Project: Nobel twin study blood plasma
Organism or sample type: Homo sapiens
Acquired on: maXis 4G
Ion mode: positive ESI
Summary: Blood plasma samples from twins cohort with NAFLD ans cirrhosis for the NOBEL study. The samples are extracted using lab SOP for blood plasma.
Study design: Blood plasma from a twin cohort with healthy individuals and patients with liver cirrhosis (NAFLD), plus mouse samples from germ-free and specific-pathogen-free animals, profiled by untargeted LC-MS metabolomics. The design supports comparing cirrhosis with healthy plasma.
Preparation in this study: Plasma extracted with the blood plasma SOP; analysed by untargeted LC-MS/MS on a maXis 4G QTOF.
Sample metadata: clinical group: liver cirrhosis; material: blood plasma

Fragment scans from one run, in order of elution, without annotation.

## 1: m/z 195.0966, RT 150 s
less abundant: 91.053 / 113.056 / 113.961 / 119.083 / 123.042 / 135.016 / 135.045 / 137.097 / 147.074 / 152.929 / 152.949 / 159.022 / 167.046 / 172.978 / 178.113 / 188.062
abundant: 154.120 / 195.094

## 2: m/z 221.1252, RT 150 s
low abundance: 78.982 / 84.963 / 120.082 / 129.052 / 143.001 / 145.068 / 152.992 / 159.945 / 163.084 / 180.956 / 184.960 / 191.983 / 193.003 / 196.957 / 197.012
less abundant: 124.972 / 194.115
abundant: 221.127

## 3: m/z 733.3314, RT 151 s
less abundant: 110.070 / 127.057 / 130.048 / 175.073 / 186.943 / 201.096 / 203.072 / 256.942 / 326.797 / 342.010 / 428.229 / 561.261 / 584.029 / 590.132 / 632.305 / 645.339 / 709.140
abundant: 733.332

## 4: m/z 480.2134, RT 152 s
less abundant: 161.080 / 198.095 / 251.127 / 267.102 / 270.110 / 283.074 / 285.121 / 286.113 / 302.138 / 302.988 / 304.156 / 315.161 / 357.125 / 357.168 / 358.157 / 452.219
abundant: 203.068 / 480.215

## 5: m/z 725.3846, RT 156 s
less abundant: 137.080 / 202.124 / 246.070 / 263.084 / 369.056 / 383.931 / 444.011 / 464.878 / 514.549 / 553.833 / 603.807 / 660.373 / 695.822 / 712.854 / 716.005 / 723.594
abundant: 342.968 / 725.380

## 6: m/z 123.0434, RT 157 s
low abundance: 100.024 / 105.033 / 107.034 / 107.080 / 109.037
less abundant: 79.054
abundant: 123.043

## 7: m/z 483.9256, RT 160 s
low abundance: 132.080 / 239.110 / 246.192 / 397.186 / 402.228 / 416.223
less abundant: 133.108 / 166.063 / 170.063 / 195.093 / 245.187 / 277.143 / 301.059 / 316.127 / 395.216
abundant: 86.095 / 132.103 / 159.094

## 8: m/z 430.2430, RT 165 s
less abundant: 115.037 / 123.095 / 160.073 / 166.046 / 184.073 / 216.028 / 226.081 / 229.006 / 239.022 / 251.096 / 263.080 / 297.032 / 317.133 / 398.299
abundant: 123.117 / 159.064 / 216.125 / 430.239

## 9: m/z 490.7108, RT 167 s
low abundance: 142.006 / 170.029 / 224.005 / 254.070 / 260.245 / 267.160 / 311.111 / 324.148 / 331.160 / 348.109 / 378.120 / 402.670 / 411.669 / 427.236 / 432.840 / 434.166
less abundant: 434.668
abundant: 490.712

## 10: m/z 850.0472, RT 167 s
low abundance: 175.994 / 220.079 / 225.090 / 245.943 / 248.985 / 271.021 / 332.940 / 359.050 / 408.254 / 437.335 / 505.969 / 626.591 / 656.968 / 699.098 / 850.046
less abundant: 675.975 / 809.005
abundant: 808.003

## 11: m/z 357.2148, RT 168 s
low abundance: 84.080 / 124.119 / 126.953 / 156.103 / 227.134 / 228.884 / 246.156 / 339.150
less abundant: 115.040 / 123.117 / 143.089 / 159.065 / 184.133 / 202.108 / 251.155
abundant: 216.121 / 250.154 / 357.215

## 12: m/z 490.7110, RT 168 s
less abundant: 110.071 / 130.064 / 137.059 / 186.066 / 201.033 / 222.016 / 230.013 / 267.975 / 292.068 / 296.152 / 299.154 / 302.102 / 317.162 / 324.144 / 334.100 / 348.117 / 409.147
abundant: 490.717

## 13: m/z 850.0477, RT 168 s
low abundance: 248.918 / 256.972 / 286.928 / 299.929 / 359.938 / 373.864 / 391.929 / 409.949 / 451.956 / 452.919 / 637.047 / 655.981 / 675.978 / 809.989
less abundant: 563.965 / 809.001 / 850.035
abundant: 808.003

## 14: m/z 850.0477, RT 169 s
low abundance: 130.065 / 226.910 / 227.926 / 248.920 / 254.150 / 264.188 / 431.949 / 497.938 / 543.962 / 696.076 / 808.944 / 809.983
less abundant: 563.969 / 675.974 / 808.994 / 850.050
abundant: 807.997

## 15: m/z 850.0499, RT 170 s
low abundance: 156.080 / 257.132 / 276.974 / 324.936 / 359.951 / 452.927 / 675.984 / 696.075 / 710.592 / 800.091 / 810.021 / 842.195 / 847.445
less abundant: 155.982 / 807.941 / 809.034 / 850.050
abundant: 808.005

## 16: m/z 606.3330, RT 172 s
low abundance: 86.095 / 157.107 / 189.053 / 256.198 / 304.197 / 396.204 / 403.005 / 417.874 / 516.209 / 526.775
less abundant: 159.095 / 225.157 / 313.022 / 407.246 / 443.917 / 484.746 / 532.270
abundant: 606.328

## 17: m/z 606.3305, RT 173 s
low abundance: 86.098 / 246.106 / 254.826 / 407.264 / 421.042 / 453.040 / 541.787 / 593.350 / 602.989
less abundant: 159.090 / 225.178 / 362.192 / 379.258 / 475.237 / 484.242 / 531.772 / 597.330
abundant: 606.332

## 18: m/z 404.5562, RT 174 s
low abundance: 158.920 / 160.088 / 180.071 / 198.136 / 225.171 / 245.072 / 253.171 / 261.050 / 264.013 / 308.161 / 340.198 / 365.887 / 380.282 / 396.206
less abundant: 159.093 / 242.198
abundant: 86.096 / 132.100

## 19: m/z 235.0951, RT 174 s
low abundance: 99.992 / 153.970 / 159.112 / 167.953 / 176.080 / 193.981 / 194.989 / 197.934 / 205.075 / 209.053 / 210.944 / 212.939 / 213.046 / 217.087 / 217.119 / 219.015 / 224.053
abundant: 235.095

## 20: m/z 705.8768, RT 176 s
less abundant: 160.113 / 384.716 / 520.866 / 554.292 / 595.329 / 667.870 / 696.373 / 703.890
abundant: 173.126 / 197.127 / 201.123 / 204.094 / 228.138 / 455.748 / 491.273 / 568.308 / 594.652 / 644.018

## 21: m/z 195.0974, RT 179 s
low abundance: 134.857 / 137.018 / 152.109 / 154.090 / 155.127 / 190.987
less abundant: 108.082 / 131.005 / 131.976 / 137.097 / 153.052 / 155.028 / 158.006 / 173.044 / 186.971 / 189.123
abundant: 135.044 / 195.099

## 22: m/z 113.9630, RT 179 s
low abundance: 100.943
less abundant: 96.047 / 100.989
abundant: 113.963

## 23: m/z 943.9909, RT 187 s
low abundance: 171.092 / 268.126 / 310.142 / 317.222 / 412.036 / 449.523 / 467.050 / 565.959 / 600.244 / 627.201 / 685.767
less abundant: 273.933 / 355.189 / 576.708 / 696.907 / 725.874 / 906.441
abundant: 943.994

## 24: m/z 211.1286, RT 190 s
low abundance: 82.935 / 106.035 / 118.000 / 124.114 / 142.069 / 175.030 / 181.070 / 187.028 / 195.106
less abundant: 95.090 / 127.000 / 156.140 / 168.988 / 172.057 / 188.970 / 189.991
abundant: 105.032 / 149.060

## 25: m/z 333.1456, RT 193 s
low abundance: 172.077 / 173.082 / 174.095 / 186.096 / 188.075 / 192.083 / 198.087 / 212.093 / 215.117 / 231.115 / 269.127 / 297.124
less abundant: 136.074 / 191.080 / 216.102 / 315.128 / 331.213
abundant: 333.147

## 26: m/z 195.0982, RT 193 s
low abundance: 139.075 / 162.119 / 166.014 / 178.083 / 193.030
less abundant: 114.995 / 135.042 / 145.033 / 146.018 / 154.119 / 155.965 / 164.060 / 165.125 / 167.060 / 168.991 / 179.105 / 185.924
abundant: 195.099

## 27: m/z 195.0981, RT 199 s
low abundance: 163.829
less abundant: 96.938 / 109.064 / 113.963 / 135.115 / 145.029 / 148.046 / 166.025 / 177.053 / 185.992 / 193.078
abundant: 133.053 / 135.043

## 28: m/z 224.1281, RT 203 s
low abundance: 109.103 / 110.103 / 127.040 / 135.078 / 150.092 / 152.108 / 163.940 / 164.932 / 184.982 / 185.098 / 200.975 / 206.994
less abundant: 100.995 / 123.047 / 149.025 / 161.015 / 195.096
abundant: 224.131

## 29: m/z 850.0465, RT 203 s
low abundance: 205.112 / 234.793 / 248.918 / 326.779 / 344.014 / 368.151 / 432.936 / 516.741 / 588.529
less abundant: 175.990 / 245.945 / 384.109 / 543.956 / 563.966 / 675.980 / 809.007 / 850.050
abundant: 808.004

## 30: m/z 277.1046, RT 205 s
low abundance: 146.058 / 153.023 / 159.067 / 160.113 / 161.061 / 162.003 / 168.978 / 179.182 / 188.987 / 189.102 / 198.946 / 205.087 / 213.986 / 235.047 / 240.183 / 275.136
less abundant: 237.111
abundant: 277.106
